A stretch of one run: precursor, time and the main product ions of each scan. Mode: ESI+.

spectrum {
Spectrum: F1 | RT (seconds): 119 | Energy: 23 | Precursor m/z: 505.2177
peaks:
* 69.9916=5
* 107.9940=5
* 126.0214=5
* 129.0921=5
* 230.1195=6
* 294.9857=5
* 418.4670=6
* 505.2176=100
}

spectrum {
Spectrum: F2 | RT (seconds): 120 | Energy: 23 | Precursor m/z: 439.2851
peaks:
* 54.0596=18
* 202.0894=37
* 310.1331=100
* 311.1329=20
* 338.9908=18
* 401.0441=18
* 424.9507=30
}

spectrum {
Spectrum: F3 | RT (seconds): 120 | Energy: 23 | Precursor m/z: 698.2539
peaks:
* 96.9219=83
* 112.8957=62
* 114.8941=61
* 120.9003=60
* 165.0999=61
* 217.2693=75
* 228.9690=100
* 282.9109=66
* 406.7829=67
* 464.3626=62
* 630.6558=66
* 668.0984=71
}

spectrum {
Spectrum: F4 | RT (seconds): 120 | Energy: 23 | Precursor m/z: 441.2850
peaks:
* 84.9651=32
* 94.0086=28
* 111.0497=31
* 215.0819=29
* 295.9956=33
* 311.1299=62
* 312.1334=100
* 415.3799=29
}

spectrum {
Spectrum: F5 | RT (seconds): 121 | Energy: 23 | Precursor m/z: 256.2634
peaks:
* 256.2634=100
}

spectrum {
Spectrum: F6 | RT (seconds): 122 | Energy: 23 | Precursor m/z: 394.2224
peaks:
* 52.9312=53
* 202.0895=100
* 278.8449=50
}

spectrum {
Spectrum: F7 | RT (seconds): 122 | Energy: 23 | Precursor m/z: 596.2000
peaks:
* 131.9675=1
* 400.9297=1
* 554.8927=1
* 596.1996=100
}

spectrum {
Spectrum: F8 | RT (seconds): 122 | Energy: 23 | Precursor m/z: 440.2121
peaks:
* 83.9359=2
* 88.0245=2
* 96.9219=2
* 99.0973=2
* 115.9945=2
* 311.1295=34
* 440.2117=100
}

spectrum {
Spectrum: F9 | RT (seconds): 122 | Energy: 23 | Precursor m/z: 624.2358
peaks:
* 148.9678=51
* 228.9637=100
* 400.3109=55
* 407.3112=51
}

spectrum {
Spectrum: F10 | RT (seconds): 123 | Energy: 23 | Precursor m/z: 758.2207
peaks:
* 149.0451=10
* 167.0553=9
* 221.0844=19
* 225.0436=12
* 228.9634=6
* 239.0955=13
* 281.0512=26
* 295.1035=9
* 299.0615=100
* 299.0818=7
* 316.7881=5
* 341.0171=9
* 343.6670=4
* 355.0693=37
* 359.0281=38
* 369.1216=6
* 375.0721=4
* 415.0364=40
* 429.0880=65
* 429.1187=6
* 446.7109=5
* 496.9044=4
* 503.1073=44
* 535.0873=5
}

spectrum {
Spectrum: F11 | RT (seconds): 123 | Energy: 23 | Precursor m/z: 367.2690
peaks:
* 69.0676=37
* 70.9284=31
* 86.8698=36
* 93.9293=33
* 151.1473=32
* 202.0894=63
* 228.9710=41
* 367.2674=100
}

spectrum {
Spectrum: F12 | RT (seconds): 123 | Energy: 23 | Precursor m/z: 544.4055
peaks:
* 184.9696=21
* 221.2818=24
* 299.1847=22
* 390.3636=24
* 512.9496=100
}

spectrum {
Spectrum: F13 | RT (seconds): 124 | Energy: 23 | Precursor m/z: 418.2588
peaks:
* 74.0246=78
* 87.8824=78
* 99.9436=76
* 116.8362=79
* 126.0325=85
* 228.9557=74
* 228.9693=100
* 331.3469=81
}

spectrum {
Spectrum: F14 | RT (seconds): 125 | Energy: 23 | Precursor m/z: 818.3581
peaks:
* 112.8957=14
* 113.0596=100
* 151.1017=5
* 173.0964=9
* 209.1186=4
* 242.8972=5
* 305.1536=6
* 305.7473=5
* 487.9169=5
* 656.1644=5
* 687.3438=5
* 729.3083=10
* 761.8719=5
* 790.2000=5
}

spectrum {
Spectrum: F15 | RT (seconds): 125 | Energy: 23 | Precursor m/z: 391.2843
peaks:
* 56.7752=56
* 61.6917=73
* 63.2924=65
* 76.6390=64
* 92.6957=70
* 194.4033=74
* 228.9688=100
}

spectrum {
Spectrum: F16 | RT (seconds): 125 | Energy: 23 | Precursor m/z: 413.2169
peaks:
* 52.0430=83
* 54.9799=77
* 69.1012=89
* 118.0536=80
* 120.9273=81
* 145.9768=93
* 166.8034=77
* 204.8905=80
* 288.9854=100
}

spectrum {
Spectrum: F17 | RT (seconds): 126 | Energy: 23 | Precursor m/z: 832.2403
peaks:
* 97.1355=7
* 112.8960=23
* 114.8935=10
* 203.0850=12
* 210.7757=8
* 221.0842=17
* 225.0429=7
* 238.1264=7
* 281.0514=17
* 299.0623=28
* 355.0703=100
* 359.0260=9
* 415.0365=20
* 417.2002=7
* 429.0896=13
* 457.4074=8
* 808.4846=8
}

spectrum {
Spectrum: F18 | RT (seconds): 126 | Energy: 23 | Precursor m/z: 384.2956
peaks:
* 54.6683=56
* 56.4856=47
* 62.1819=61
* 63.2704=54
* 66.5784=56
* 67.0732=51
* 76.5285=54
* 79.7171=59
* 103.2886=49
* 119.5586=55
* 123.7414=64
* 164.5629=55
* 197.3625=57
* 228.9658=100
}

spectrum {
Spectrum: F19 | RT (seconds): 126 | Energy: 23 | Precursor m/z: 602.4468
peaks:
* 77.2468=88
* 111.1247=100
* 121.8347=98
* 277.3546=86
* 575.7377=83
}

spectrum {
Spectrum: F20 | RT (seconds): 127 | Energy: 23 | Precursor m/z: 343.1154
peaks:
* 76.9226=11
* 112.8962=14
* 138.0009=10
* 186.9193=10
* 240.2319=100
* 241.7701=11
* 245.0945=10
* 277.6963=10
}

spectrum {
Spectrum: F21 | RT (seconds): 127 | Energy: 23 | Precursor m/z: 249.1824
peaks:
* 50.9410=3
* 141.9970=3
* 228.9657=3
* 249.1828=100
}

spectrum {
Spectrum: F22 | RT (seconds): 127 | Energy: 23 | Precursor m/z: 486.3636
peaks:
* 87.9373=80
* 106.9405=88
* 107.9914=94
* 118.0045=96
* 147.8280=100
* 159.1019=83
* 186.8798=95
* 228.9617=98
* 253.0168=84
}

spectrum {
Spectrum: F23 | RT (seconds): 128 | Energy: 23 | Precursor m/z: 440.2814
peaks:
* 82.9782=7
* 202.0658=14
* 311.1292=100
* 440.2795=8
}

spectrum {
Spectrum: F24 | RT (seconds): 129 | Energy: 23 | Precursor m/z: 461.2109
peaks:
* 54.0169=3
* 107.0067=3
* 209.7643=3
* 241.9824=3
* 360.1153=3
* 461.2104=100
}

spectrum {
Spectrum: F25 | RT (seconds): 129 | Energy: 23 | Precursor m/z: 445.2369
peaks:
* 78.0779=4
* 85.9356=4
* 275.7428=4
* 339.0895=4
* 377.9087=4
* 445.2365=100
}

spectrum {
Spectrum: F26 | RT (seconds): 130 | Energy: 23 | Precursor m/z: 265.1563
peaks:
* 64.8967=73
* 66.9066=84
* 132.1189=87
* 132.8769=100
* 134.9029=85
* 152.9058=96
* 200.8593=82
}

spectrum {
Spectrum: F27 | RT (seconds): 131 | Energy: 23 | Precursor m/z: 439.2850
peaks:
* 87.0733=27
* 90.9860=27
* 136.8364=27
* 190.0497=25
* 310.1338=100
* 328.8803=25
* 336.3401=33
}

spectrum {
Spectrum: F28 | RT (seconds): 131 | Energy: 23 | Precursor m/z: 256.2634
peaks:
* 228.9654=1
* 256.2633=100
}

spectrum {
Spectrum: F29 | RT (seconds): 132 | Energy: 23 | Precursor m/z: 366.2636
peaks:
* 88.0756=18
* 116.8998=12
* 310.2016=45
* 366.2636=100
}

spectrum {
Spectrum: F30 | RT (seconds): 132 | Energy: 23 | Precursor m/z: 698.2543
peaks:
* 152.9254=82
* 221.0850=91
* 334.9472=80
* 419.4035=92
* 490.2635=75
* 638.1740=100
}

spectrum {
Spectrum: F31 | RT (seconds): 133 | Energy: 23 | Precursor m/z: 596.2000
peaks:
* 65.0209=1
* 117.6442=1
* 234.0400=1
* 596.1996=100
}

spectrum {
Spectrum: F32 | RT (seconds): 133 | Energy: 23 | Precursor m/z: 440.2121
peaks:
* 117.9949=3
* 144.8286=3
* 311.1292=42
* 327.1975=3
* 440.2115=100
}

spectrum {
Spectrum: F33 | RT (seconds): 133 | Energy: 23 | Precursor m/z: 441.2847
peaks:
* 95.8723=48
* 195.9234=51
* 312.1336=100
* 376.1617=49
* 441.2886=61
}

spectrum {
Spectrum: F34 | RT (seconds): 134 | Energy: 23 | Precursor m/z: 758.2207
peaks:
* 149.0451=7
* 221.0847=16
* 225.0428=8
* 239.0953=19
* 270.8160=6
* 281.0505=36
* 295.1039=7
* 299.0617=100
* 341.0188=15
* 345.1027=6
* 355.0697=49
* 359.0279=43
* 415.0369=51
* 429.0885=72
* 439.7583=6
* 475.0041=8
* 503.1075=56
* 758.2200=9
}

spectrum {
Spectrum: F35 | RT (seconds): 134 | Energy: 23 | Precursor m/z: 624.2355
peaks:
* 82.9451=100
* 254.1220=82
* 259.1124=80
* 494.8374=94
* 504.4205=97
* 521.3222=86
}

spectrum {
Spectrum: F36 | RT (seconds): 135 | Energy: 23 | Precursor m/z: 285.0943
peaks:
* 132.0848=3
* 177.0837=3
* 198.9370=3
* 255.0607=3
* 267.1230=5
* 268.0914=9
* 276.1112=2
* 285.0941=100
}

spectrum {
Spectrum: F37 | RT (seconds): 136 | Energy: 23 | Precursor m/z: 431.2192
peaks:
* 85.0350=6
* 113.8728=6
* 202.0895=10
* 237.8742=6
* 361.0274=7
* 388.2169=6
* 431.2193=100
}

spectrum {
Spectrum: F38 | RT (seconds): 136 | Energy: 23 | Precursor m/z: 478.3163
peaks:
* 56.8408=58
* 61.2740=66
* 80.9480=100
* 85.3743=64
* 104.5406=67
* 111.7303=62
* 222.1436=67
* 255.9858=54
}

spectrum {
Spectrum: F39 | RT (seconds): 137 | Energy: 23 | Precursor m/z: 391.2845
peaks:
* 138.9136=54
* 202.0894=100
* 211.9205=47
* 232.8668=46
* 285.8835=45
}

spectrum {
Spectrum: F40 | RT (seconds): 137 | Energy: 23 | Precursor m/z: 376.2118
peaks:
* 70.0118=49
* 74.9451=54
* 202.0895=100
* 228.9676=71
* 235.9229=50
}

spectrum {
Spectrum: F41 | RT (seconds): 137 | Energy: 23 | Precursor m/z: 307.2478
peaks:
* 80.9480=80
* 134.0258=57
* 202.0895=100
* 228.9639=71
* 254.9637=49
}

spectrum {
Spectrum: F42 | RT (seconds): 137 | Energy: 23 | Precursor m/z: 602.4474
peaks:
* 154.0992=67
* 174.9840=78
* 245.0077=100
* 253.1902=82
}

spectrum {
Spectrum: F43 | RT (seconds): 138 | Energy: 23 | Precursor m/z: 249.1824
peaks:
* 56.9125=2
* 96.8751=2
* 117.1083=2
* 152.9415=2
* 202.0895=3
* 249.1826=100
}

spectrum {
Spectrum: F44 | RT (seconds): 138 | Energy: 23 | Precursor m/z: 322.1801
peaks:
* 50.0197=2
* 98.0084=2
* 159.0807=3
* 266.7510=2
* 294.1853=6
* 322.1801=100
}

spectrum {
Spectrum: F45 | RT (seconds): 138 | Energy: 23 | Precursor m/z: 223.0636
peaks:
* 106.0220=9
* 155.1232=8
* 206.8708=8
* 207.0323=11
* 223.0635=100
}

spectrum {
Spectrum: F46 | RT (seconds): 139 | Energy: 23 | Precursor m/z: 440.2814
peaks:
* 202.0895=14
* 228.9722=9
* 311.1295=100
* 404.0012=9
* 440.2761=13
}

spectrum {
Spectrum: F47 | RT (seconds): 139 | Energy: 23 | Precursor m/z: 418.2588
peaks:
* 202.0895=100
* 272.8713=53
* 315.3250=53
* 332.4001=49
* 374.1445=56
* 404.7189=48
}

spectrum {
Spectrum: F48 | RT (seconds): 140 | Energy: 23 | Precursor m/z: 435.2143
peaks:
* 119.8960=8
* 196.0620=9
* 202.0777=64
* 228.9633=12
* 248.9376=8
* 263.9824=8
* 313.0739=10
* 318.2842=8
* 435.2134=100
}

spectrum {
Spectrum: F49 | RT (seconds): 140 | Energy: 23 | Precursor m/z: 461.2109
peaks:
* 87.8887=7
* 175.0471=6
* 202.0782=37
* 273.7139=6
* 279.3052=7
* 280.9642=6
* 372.7961=7
* 461.2106=100
}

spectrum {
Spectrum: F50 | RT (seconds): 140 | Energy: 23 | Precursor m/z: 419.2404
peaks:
* 52.0599=1
* 75.0571=1
* 80.9480=1
* 91.1267=1
* 119.0641=1
* 264.1502=1
* 295.7848=1
* 299.6847=1
* 363.1715=1
* 408.4390=1
* 419.2401=100
}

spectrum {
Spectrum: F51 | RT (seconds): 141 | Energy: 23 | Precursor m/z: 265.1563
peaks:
* 51.9483=12
* 54.0322=12
* 89.9624=11
* 90.8821=11
* 96.1255=14
* 202.0780=100
* 209.1177=16
* 253.9602=12
}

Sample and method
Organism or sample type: Homo sapiens
MS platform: Thermo Orbitrap Exploris 240
Time: 72 hours post infection
Material: cultured fibroblast cells
Strain: HFF-hTERT fibroblasts
Treatment: mock infection
Sample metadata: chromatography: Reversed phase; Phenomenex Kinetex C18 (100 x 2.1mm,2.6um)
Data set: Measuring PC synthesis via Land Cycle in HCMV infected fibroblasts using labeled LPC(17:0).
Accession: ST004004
